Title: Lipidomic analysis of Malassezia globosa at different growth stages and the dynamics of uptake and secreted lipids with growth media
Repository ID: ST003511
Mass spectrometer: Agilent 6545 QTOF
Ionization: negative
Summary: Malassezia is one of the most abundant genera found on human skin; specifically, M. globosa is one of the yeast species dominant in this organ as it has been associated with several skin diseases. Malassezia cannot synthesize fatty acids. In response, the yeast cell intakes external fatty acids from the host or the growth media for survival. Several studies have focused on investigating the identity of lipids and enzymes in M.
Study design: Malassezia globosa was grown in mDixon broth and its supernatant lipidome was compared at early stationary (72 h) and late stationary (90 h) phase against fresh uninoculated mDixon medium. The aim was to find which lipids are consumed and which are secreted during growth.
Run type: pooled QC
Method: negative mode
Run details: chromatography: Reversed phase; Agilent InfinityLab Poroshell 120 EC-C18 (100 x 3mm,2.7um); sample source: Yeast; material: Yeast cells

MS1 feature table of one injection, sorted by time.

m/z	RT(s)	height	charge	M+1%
233.009	1183	1.8e3	-	-
232.013	1183	1.3e3	-	-
207.010	1183	1.2e3	-	-
1420.294	1183	2.5e3	1	91
219.049	1183	1.5e3	-	-
415.315	1183	1.0e3	-	-
128.999	1184	1.5e3	-	-
1424.291	1184	1.0e3	1	43
186.008	1184	2.3e3	-	-
291.052	1185	1.4e3	-	-
156.014	1186	1.2e3	-	-
255.234	1186	1.0e3	-	-
134.895	1187	1.6e3	-	-
543.317	1187	1.2e3	-	-
694.639	1188	1.4e3	1	56
461.330	1189	1.1e3	-	-
543.315	1194	1.2e3	-	-
381.233	1194	1.2e3	-	-
225.026	1194	1.0e3	-	-
248.971	1195	1.2e3	-	-
1569.382	1195	1.0e3	-	-
1615.376	1195	2.4e3	1	65
241.058	1195	1.7e3	-	-
149.009	1195	1.4e3	-	-
908.689	1195	1.1e3	2	100
166.041	1195	1.0e3	-	-
1611.377	1196	2.6e3	1	145
224.030	1196	1.3e3	-	-
1544.388	1196	1.1e3	1	113
240.060	1196	1.9e3	-	-
1570.384	1196	1.6e3	1	91
297.048	1197	1.6e3	-	-
174.007	1198	2.0e3	-	-
415.320	1198	1.6e3	-	-
234.026	1198	1.3e3	-	-
193.012	1198	1.1e3	-	-
265.149	1199	1.3e3	-	-
1036.993	1199	1.2e3	-	-
501.305	1199	1.3e3	-	-
157.014	1199	1.5e3	-	-
761.600	1199	1.2e3	-	-
335.013	1200	1.0e3	-	-
190.019	1201	1.5e3	-	-
340.204	1201	1.3e3	-	-
418.326	1201	1.5e3	-	-
206.014	1202	1.1e3	-	-
312.174	1203	1.2e3	-	-
146.012	1205	1.4e3	-	-
257.937	1205	1.1e3	-	-
129.021	1205	1.3e3	-	-
201.022	1205	1.1e3	-	-
429.305	1206	1.7e3	-	-
163.003	1207	1.9e3	-	-
118.996	1207	1.7e3	-	-
205.052	1207	1.1e3	-	-
147.009	1208	1.8e3	-	-
559.329	1208	1.3e3	-	-
168.836	1208	1.0e3	-	-
1441.190	1209	1.1e3	-	-
275.170	1209	1.1e3	-	-
104.997	1211	2.0e3	-	-
339.329	1211	1.1e3	-	-
203.016	1214	1.7e3	-	-
102.005	1214	1.3e3	-	-
453.292	1215	1.2e3	-	-
490.318	1216	1.2e3	-	-
513.329	1218	1.3e3	-	-
162.007	1218	1.1e3	-	-
149.004	1218	1.0e3	-	-
531.318	1218	2.4e3	-	-
1218.135	1218	1.1e3	-	-
297.153	1218	1.0e3	-	-
175.021	1219	1.2e3	-	-
446.320	1219	1.1e3	-	-
415.321	1220	1.8e3	-	-
1219.132	1220	1.1e3	1	61
1554.366	1220	1.0e3	-	-
104.001	1221	1.2e3	-	-
103.002	1221	3.1e3	-	-
247.061	1221	1.3e3	-	-
1453.372	1221	1.2e3	1	122
1522.362	1221	2.1e3	-	-
1457.367	1221	1.1e3	1	50
487.353	1222	1.7e3	-	-
559.327	1223	1.1e3	-	-
133.009	1224	1.7e3	-	-
530.321	1224	1.6e3	-	-
234.026	1224	1.1e3	-	-
204.018	1225	1.8e3	-	-
190.019	1225	1.5e3	-	-
532.319	1225	1.1e3	-	-
191.016	1226	1.3e3	-	-
458.317	1227	1.2e3	-	-
1379.317	1227	1.8e3	-	-
177.002	1227	1.2e3	-	-
461.332	1227	1.1e3	-	-
1381.318	1227	2.6e3	1	67
335.013	1228	1.2e3	-	-
371.067	1228	1.1e3	-	-
156.014	1228	1.2e3	-	-
1380.318	1228	2.2e3	-	-
297.048	1228	1.6e3	-	-
1493.313	1228	1.2e3	1	146
218.032	1228	1.1e3	-	-
172.008	1228	1.0e3	-	-
1383.315	1229	1.5e3	1	71
460.315	1229	2.1e3	-	-
462.314	1229	1.6e3	-	-
113.003	1229	1.4e3	-	-
461.330	1229	1.1e3	-	-
142.925	1230	1.1e3	-	-
490.320	1230	1.0e3	-	-
415.320	1230	1.2e3	-	-
825.630	1231	1.3e3	-	-
559.332	1231	1.0e3	-	-
247.061	1233	1.1e3	-	-
945.198	1233	3.1e3	2	108
1685.395	1234	2.9e3	1	136
240.060	1234	1.9e3	-	-
166.041	1234	1.5e3	-	-
1645.401	1234	1.3e3	1	99
149.009	1234	2.0e3	-	-
105.017	1234	1.9e3	-	-
415.319	1234	1.8e3	-	-
944.699	1234	1.5e3	-	-
241.057	1234	1.2e3	-	-
219.049	1235	2.6e3	-	-
187.003	1235	2.3e3	-	-
218.053	1235	1.4e3	-	-
415.313	1235	1.4e3	-	-
291.051	1235	1.4e3	-	-
224.030	1235	1.3e3	-	-
115.001	1235	1.2e3	-	-
205.051	1235	1.1e3	-	-
157.012	1235	1.1e3	-	-
204.000	1235	1.7e3	-	-
204.997	1235	3.0e3	-	-
233.009	1235	2.0e3	-	-
457.300	1235	1.8e3	-	-
657.394	1235	1.1e3	-	-
191.000	1235	1.1e3	-	-
112.007	1236	1.2e3	-	-
783.564	1236	1.0e3	-	-
429.268	1236	1.2e3	-	-
134.895	1237	1.8e3	-	-
232.013	1238	1.6e3	-	-
261.005	1238	1.1e3	-	-
206.014	1238	1.1e3	-	-
186.007	1239	1.6e3	-	-
157.014	1239	1.4e3	-	-
172.009	1242	1.0e3	-	-
134.865	1242	1.2e3	-	-
543.317	1243	1.2e3	-	-
163.003	1246	1.3e3	-	-
713.621	1247	1.0e3	-	-
129.021	1247	1.3e3	-	-
462.314	1247	1.2e3	-	-
203.018	1247	1.0e3	-	-
248.971	1248	1.1e3	-	-
128.998	1248	1.3e3	-	-
458.315	1250	1.0e3	-	-
147.009	1251	1.5e3	-	-
145.048	1251	1.4e3	-	-
104.001	1251	1.2e3	-	-
443.320	1252	1.2e3	-	-
234.026	1252	1.1e3	-	-
204.996	1252	1.3e3	-	-
490.318	1252	1.1e3	1	48
207.010	1253	1.0e3	-	-
460.334	1253	1.0e3	-	-
461.329	1255	1.1e3	-	-
490.317	1258	1.1e3	-	-
297.154	1258	1.0e3	-	-
1596.382	1260	2.0e3	-	-
490.324	1261	1.2e3	-	-
190.019	1261	1.5e3	-	-
235.024	1261	1.2e3	-	-
204.018	1262	2.0e3	-	-
1528.390	1262	1.2e3	1	107
429.304	1262	1.4e3	-	-
248.971	1263	1.2e3	-	-
162.007	1263	1.1e3	-	-
139.007	1263	1.6e3	-	-
531.318	1264	2.0e3	-	-
157.011	1264	1.8e3	-	-
501.306	1265	1.2e3	-	-
104.997	1265	2.3e3	-	-
326.189	1265	1.3e3	-	-
500.309	1266	1.2e3	-	-
240.060	1268	1.8e3	-	-
265.149	1268	1.7e3	-	-
133.009	1268	1.6e3	-	-
207.010	1268	1.4e3	-	-
1692.424	1268	1.2e3	1	119
513.329	1268	1.1e3	-	-
1761.414	1268	3.1e3	1	93
1719.422	1268	1.2e3	1	79
532.320	1268	1.0e3	-	-
1759.415	1269	2.4e3	-	-
224.030	1269	1.8e3	-	-
